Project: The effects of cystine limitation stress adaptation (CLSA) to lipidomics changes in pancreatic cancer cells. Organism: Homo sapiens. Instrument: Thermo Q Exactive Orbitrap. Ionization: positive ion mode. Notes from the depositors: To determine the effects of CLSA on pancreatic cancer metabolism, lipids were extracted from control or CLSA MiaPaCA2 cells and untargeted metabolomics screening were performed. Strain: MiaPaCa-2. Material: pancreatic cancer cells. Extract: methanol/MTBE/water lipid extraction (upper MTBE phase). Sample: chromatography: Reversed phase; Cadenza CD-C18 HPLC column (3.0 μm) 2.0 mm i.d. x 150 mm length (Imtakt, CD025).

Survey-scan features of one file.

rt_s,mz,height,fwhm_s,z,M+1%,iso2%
1344,352.197,4.2e5,90,-,-,-
1347,822.637,5.0e6,13,1,58,-
1347,570.546,4.6e6,17,1,37,-
1347,746.664,4.0e6,13,-,-,-
1347,694.635,3.9e6,17,1,38,-
1347,708.650,3.4e6,17,1,48,-
1347,654.638,2.5e6,22,-,-,-
1347,688.587,1.8e6,13,1,59,-
1347,280.176,4.1e5,26,-,-,-
1347,404.228,3.9e5,50,-,-,-
1351,680.619,4.7e6,17,1,48,-
1351,718.575,4.4e6,20,1,51,-
1351,643.527,2.1e6,13,-,-,-
1351,671.637,1.7e6,13,-,-,-
1351,378.249,1.7e6,73,-,-,-
1351,408.223,1.1e6,67,-,-,-
1351,156.175,8.6e5,17,-,-,-
1351,434.239,8.2e5,17,-,-,-
1351,374.217,6.1e5,60,-,-,-
1351,276.144,6.1e5,66,-,-,-
1351,666.602,5.8e5,13,-,-,-
1351,870.621,5.7e5,23,-,-,-
1351,394.244,5.6e5,23,-,-,-
1351,196.206,5.1e5,36,-,-,-
1351,330.191,4.8e5,24,-,-,-
1351,213.112,4.7e5,44,-,-,-
1351,272.186,4.5e5,17,-,-,-
1351,416.228,3.9e5,31,-,-,-
1351,237.170,3.8e5,62,-,-,-
1354,378.212,4.6e6,64,1,19,-
1354,767.444,4.6e6,13,-,-,-
1354,334.186,3.9e6,204,1,19,-
1354,795.475,3.8e6,13,-,-,-
1354,781.460,3.6e6,13,-,-,-
1354,362.217,3.3e6,40,-,-,-
1354,318.191,3.1e6,75,-,-,-
1354,376.233,2.5e6,70,-,-,-
1354,360.238,2.1e6,66,-,-,-
1354,306.191,2.0e6,65,-,-,-
1354,876.684,1.9e6,23,1,78,-
1354,332.207,1.7e6,20,-,-,-
1354,346.222,1.6e6,66,-,-,-
1354,380.228,1.6e6,35,-,-,-
1354,320.207,1.5e6,20,-,-,-
1354,390.249,1.5e6,70,-,-,-
1354,213.233,1.4e6,33,-,-,-
1354,392.228,1.4e6,46,-,-,-
1354,209.201,1.4e6,63,-,-,-
1354,452.249,1.4e6,41,-,-,-
1354,167.154,1.3e6,69,-,-,-
1354,274.165,1.2e6,33,-,-,-
1354,348.202,1.1e6,37,-,-,-
1354,244.191,1.1e6,63,-,-,-
1354,304.176,1.0e6,94,-,-,-
1354,850.632,9.4e5,13,-,-,-
1354,422.275,9.3e5,70,-,-,-
1354,227.248,9.2e5,23,-,-,-
1354,266.160,8.9e5,23,-,-,-
1354,450.270,8.7e5,23,-,-,-
1354,316.176,7.5e5,36,-,-,-
1354,223.217,7.3e5,26,-,-,-
1354,364.197,7.2e5,25,-,-,-
1354,406.244,6.9e5,23,-,-,-
1354,448.255,6.7e5,20,-,-,-
1354,308.207,6.6e5,23,-,-,-
1354,492.281,6.3e5,27,-,-,-
1354,390.212,6.1e5,29,-,-,-
1354,360.202,5.9e5,20,-,-,-
1354,185.173,5.8e5,22,-,-,-
1354,388.233,5.8e5,27,-,-,-
1354,184.206,5.7e5,30,-,-,-
1354,420.332,5.6e5,23,-,-,-
1354,199.217,5.5e5,40,-,-,-
1354,314.233,5.1e5,40,-,-,-
1354,324.202,4.6e5,26,-,-,-
1354,534.328,4.6e5,50,-,-,-
1357,617.512,5.3e6,17,1,40,-
1357,958.719,4.0e6,13,1,60,-
1357,339.288,3.9e6,17,1,26,-
1357,364.233,2.2e6,73,-,-,-
1357,633.486,1.9e6,13,1,39,-
1357,806.606,1.7e6,30,1,61,-
1357,278.160,1.5e6,271,-,-,-
1357,288.181,1.4e6,20,-,-,-
1357,272.149,9.0e5,23,-,-,-
1357,329.005,9.0e5,33,-,-,-
1357,464.374,8.6e5,20,-,-,-
1357,255.159,5.4e5,40,-,-,-
1357,396.223,3.6e5,81,-,-,-
1361,577.516,4.4e6,17,1,30,-
1361,1212.035,2.9e6,13,1,72,-
1361,653.583,1.2e6,20,-,-,-
1361,595.530,1.2e6,13,-,-,-
1361,302.160,6.2e5,56,-,-,-
1364,818.591,4.8e6,20,1,46,15
1364,596.562,3.7e6,13,1,46,-
1364,664.588,2.9e6,17,1,50,-
1364,813.685,1.9e6,16,-,-,-
1364,748.681,1.4e6,10,-,-,-
1364,744.591,1.2e6,26,-,-,-
